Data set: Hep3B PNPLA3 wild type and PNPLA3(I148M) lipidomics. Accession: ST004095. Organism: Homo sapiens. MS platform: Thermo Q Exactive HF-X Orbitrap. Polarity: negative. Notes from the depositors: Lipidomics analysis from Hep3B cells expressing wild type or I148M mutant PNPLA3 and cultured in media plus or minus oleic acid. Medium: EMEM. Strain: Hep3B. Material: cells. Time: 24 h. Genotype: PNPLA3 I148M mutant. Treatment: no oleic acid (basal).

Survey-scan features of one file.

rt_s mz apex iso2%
1074 504.937 4.0e4 -
1074 780.672 1.4e5 -
1074 214.483 1.3e5 -
1074 700.003 1.0e5 -
1074 694.961 9.7e4 -
1074 694.293 9.4e4 -
1074 689.330 8.5e4 -
1074 588.897 7.1e4 -
1074 206.942 6.2e4 -
1074 568.540 4.8e4 -
1074 556.881 4.4e4 -
1074 743.634 4.3e4 -
1074 538.960 4.2e4 -
1074 372.902 4.1e4 -
1074 656.886 4.0e4 -
1075 523.509 2.0e5 -
1075 236.930 1.5e5 -
1075 204.940 1.2e5 -
1075 202.939 8.8e4 -
1075 514.893 7.2e4 -
1075 901.711 6.5e4 -
1075 203.941 6.0e4 -
1075 229.905 5.3e4 -
1075 839.720 5.2e4 -
1075 536.884 5.0e4 -
1076 952.707 3.5e5 24
1076 719.586 1.0e5 -
1076 1394.919 7.8e4 -
1078 682.637 5.2e4 -
1079 902.663 8.0e4 -
1079 904.679 5.5e4 -
1080 722.664 1.1e5 -
1080 790.655 8.8e4 -
1081 1080.861 5.9e4 -
1082 843.593 1.3e5 -
1082 230.931 7.7e4 -
1082 348.954 5.8e4 -
1083 1317.886 6.7e4 47
1083 1444.936 4.8e4 -
1083 802.633 4.2e4 -
